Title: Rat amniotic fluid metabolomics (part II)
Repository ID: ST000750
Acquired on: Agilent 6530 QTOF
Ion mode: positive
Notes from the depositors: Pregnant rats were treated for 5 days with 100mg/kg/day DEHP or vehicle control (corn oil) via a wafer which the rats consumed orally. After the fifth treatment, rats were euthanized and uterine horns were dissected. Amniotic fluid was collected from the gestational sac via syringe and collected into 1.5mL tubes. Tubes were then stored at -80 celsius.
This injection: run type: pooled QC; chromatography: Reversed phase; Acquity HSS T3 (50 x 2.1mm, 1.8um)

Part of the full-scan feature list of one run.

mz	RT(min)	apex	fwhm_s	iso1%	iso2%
613.554	11.23	3.9e4	5	101	-
456.258	11.26	2.3e5	5	78	-
683.882	11.26	4.1e4	5	82	-
288.218	11.73	7.7e4	5	17	3
211.097	11.83	3.3e4	5	14	3
528.280	11.86	7.9e5	5	61	-
365.172	11.86	1.2e5	5	61	-
539.270	11.86	4.9e4	5	62	-
547.253	11.86	3.7e4	5	65	-
643.320	11.99	5.4e4	5	103	-
231.064	12.11	3.3e5	5	12	2
149.024	12.11	1.0e5	5	10	-
209.082	12.11	6.7e4	5	12	-
167.028	12.12	3.2e4	3	9	-
596.007	12.59	4.1e4	7	104	-
723.028	12.77	8.5e4	5	128	-
718.866	12.89	6.6e4	5	79	-
605.833	12.93	5.3e4	4	70	-
259.095	13.05	1.4e5	5	14	6
245.115	13.05	1.0e5	5	14	2
219.102	13.05	5.1e4	5	16	3
631.009	13.55	7.4e4	5	108	-
363.218	13.87	3.2e4	5	23	8
314.233	13.99	6.7e4	5	19	3
213.146	14.63	4.5e4	7	-	-
259.131	15.34	3.9e4	5	16	3
316.250	15.35	1.4e5	5	17	3
585.272	15.36	1.1e5	5	37	8
352.044	15.63	4.6e4	5	18	10
263.090	15.72	8.0e4	5	13	2
223.097	15.72	7.3e4	5	14	3
155.542	15.78	5.8e4	6	19	-
265.084	15.85	6.1e4	5	16	-
167.085	15.85	6.1e4	5	15	2
282.204	16.16	3.6e4	6	17	3
271.095	16.20	1.3e5	5	17	-
167.029	16.20	4.7e4	4	9	-
349.199	16.21	7.2e4	5	20	-
349.200	16.44	1.4e5	6	20	5
349.199	16.60	8.1e4	5	18	-
141.959	16.79	3.5e4	596	-	-
333.169	17.31	3.1e4	5	20	-
353.231	17.56	6.2e4	5	20	4
353.230	17.71	8.5e4	4	20	4
286.145	17.82	1.5e5	5	18	3
308.127	17.82	1.0e5	6	18	3
368.280	17.91	3.4e4	5	24	4
239.162	17.99	6.3e4	5	13	-
344.280	17.99	5.3e4	5	20	-
353.231	18.06	3.1e4	5	21	5
337.106	18.19	6.6e5	5	19	3
149.060	18.19	5.2e4	5	10	-
302.215	18.44	4.4e4	4	19	7
437.195	18.45	8.1e4	5	27	5
583.255	18.69	3.9e4	5	34	8
291.121	18.73	8.6e4	5	16	-
251.129	18.73	8.2e4	5	16	-
287.126	18.80	7.5e4	4	16	3
167.022	18.80	3.3e4	3	-	-
353.231	18.86	1.4e5	7	20	4
249.183	18.86	3.2e4	5	19	-
286.112	18.91	3.8e4	5	-	-
143.560	18.92	5.9e4	5	-	-
370.296	19.03	5.0e4	5	26	4
249.183	19.12	4.2e4	5	16	-
512.335	19.43	3.4e4	5	29	6
445.332	19.54	4.4e4	5	30	5
503.335	19.54	4.2e4	5	29	7
331.189	19.62	4.6e4	5	20	-
349.061	19.72	5.9e4	4	22	3
84.960	19.74	1.3e5	586	-	-
167.013	19.76	3.2e4	59	8	-
125.987	19.78	3.9e5	596	-	-
301.144	19.86	1.4e5	5	17	2
167.027	19.86	3.8e4	3	9	-
481.354	19.89	3.3e5	5	31	6
503.335	19.89	1.9e5	5	31	6
983.679	19.89	9.7e4	4	62	22
565.305	19.89	7.4e4	5	31	7
606.331	19.89	3.8e4	5	37	11
596.266	20.03	3.3e4	2	-	-
911.360	20.04	3.5e4	9	54	24
734.336	20.04	3.3e4	2	93	-
896.397	20.06	4.8e4	8	-	-
873.414	20.07	1.4e6	7	55	18
610.232	20.07	4.0e4	8	-	-
877.411	20.07	3.7e4	7	42	-
576.295	20.07	2.9e5	5	71	-
889.384	20.07	1.0e5	6	43	61
623.266	20.07	4.4e4	7	35	-
611.237	20.07	3.3e4	8	35	70
167.049	20.08	4.1e6	5	9	1
279.175	20.08	4.1e6	5	19	2
301.157	20.08	3.6e6	5	19	2
149.038	20.08	3.1e6	5	9	1
601.286	20.08	3.8e5	7	35	8
71.098	20.08	2.0e5	5	6	-
113.146	20.08	2.0e5	5	9	-
895.394	20.08	9.2e4	8	-	-
57.081	20.08	7.4e4	5	5	-
879.429	20.08	6.6e4	7	51	18
579.304	20.09	2.8e6	7	38	8
579.508	20.09	2.2e5	5	-	-
888.379	20.09	8.3e4	7	-	-
901.410	20.09	3.2e4	7	54	-
595.263	20.15	9.0e4	5	33	10
358.136	20.16	9.2e4	5	19	4
246.010	20.17	7.4e4	4	-	-
144.022	20.17	3.6e4	4	-	-
629.340	20.17	1.3e5	7	36	10
315.174	20.19	3.7e4	4	39	-
295.228	20.20	1.2e5	5	20	3
313.239	20.20	9.0e4	5	20	-
277.217	20.20	4.8e4	5	18	-
663.415	20.20	3.9e4	3	39	11
531.221	20.20	3.3e4	6	31	8
335.220	20.21	1.2e6	5	20	3
351.187	20.21	6.3e4	4	20	-
330.265	20.21	4.3e4	5	23	-
176.097	20.21	3.3e4	5	21	-
463.234	20.21	3.2e4	5	27	-
305.137	20.26	4.9e4	4	17	-
432.312	20.36	1.7e5	5	28	5
472.304	20.36	1.0e5	4	30	6
414.301	20.36	9.8e4	5	29	5
488.269	20.36	8.0e4	5	28	6
365.137	20.50	1.4e5	9	22	4
300.290	20.56	8.0e4	4	21	3
301.142	20.67	1.9e5	4	17	2
450.322	20.73	5.3e4	4	29	6
335.126	20.76	8.9e4	4	21	5
301.142	20.83	2.8e5	5	17	2
373.236	20.85	4.3e4	6	25	5
302.305	20.98	3.6e4	4	19	3
317.209	21.00	3.5e4	5	19	-
424.343	21.04	9.8e4	4	27	4
373.236	21.06	4.0e4	4	21	-
373.235	21.19	7.2e4	4	23	4
339.251	21.19	5.2e4	4	18	-
400.343	21.32	1.2e5	4	26	4
468.309	21.32	3.1e4	4	28	6
269.209	21.37	6.2e4	4	16	-
125.986	21.38	4.4e5	113	-	-
84.960	21.40	1.4e5	113	-	-
295.225	21.45	3.7e4	4	22	-
317.209	21.46	1.0e5	5	20	-
583.256	21.48	3.7e4	5	36	9
293.209	21.48	3.2e4	4	19	-
319.225	21.51	1.3e6	4	20	3
279.233	21.51	7.9e5	3	18	2
426.359	21.51	1.6e5	3	27	5
335.193	21.51	1.5e5	4	19	-
631.425	21.51	8.0e4	3	40	10
468.310	21.57	3.0e5	4	24	5
490.292	21.57	2.4e5	3	24	4
253.632	21.57	1.7e5	4	24	-
341.209	21.61	6.0e4	4	22	-
357.279	21.62	6.6e4	4	26	-
335.221	21.63	6.0e4	4	22	-
304.236	21.63	3.3e4	5	-	-
359.192	21.64	4.3e4	5	-	-
494.325	21.65	4.0e4	4	30	-
349.236	21.66	4.5e4	4	21	-
309.205	21.71	1.5e6	4	18	2
199.169	21.71	1.1e5	3	13	2
111.117	21.71	8.9e4	3	7	-
371.175	21.71	4.9e4	3	19	-
595.419	21.71	4.7e4	3	36	10
327.233	21.72	3.5e4	9	26	9
357.280	21.73	6.3e4	4	28	-
415.285	21.73	5.2e4	3	26	-
518.325	21.74	7.9e4	6	29	7
540.307	21.74	5.1e4	6	29	-
278.640	21.74	3.9e4	6	-	-
343.225	21.75	4.9e5	4	21	3
303.232	21.75	2.0e5	4	21	-
367.225	21.76	1.2e5	9	24	-
280.159	21.76	6.7e4	4	17	-
542.325	21.77	1.3e5	3	30	7
564.307	21.77	9.0e4	3	31	7
290.640	21.77	6.5e4	3	32	-
380.257	21.77	3.2e4	6	24	-
400.379	21.78	3.1e4	3	28	6
321.240	21.81	4.0e4	9	20	-
428.374	21.83	4.5e4	4	30	7
494.326	21.83	3.8e5	4	26	5
516.308	21.83	3.3e5	4	27	-
266.640	21.83	2.0e5	4	27	-
303.232	21.88	3.1e5	3	21	-
345.240	21.88	1.6e5	5	20	3
344.228	21.88	7.1e4	3	-	-
359.190	21.88	6.2e4	4	22	-
285.221	21.88	3.7e4	3	21	6
369.241	21.89	1.1e5	4	25	5
609.341	21.89	5.4e4	3	36	10
431.316	21.89	5.4e4	3	31	-
305.247	21.91	8.0e4	5	22	9
319.225	21.91	4.7e4	4	21	-
542.324	21.94	5.2e5	4	28	-
279.648	21.94	3.5e5	4	30	-
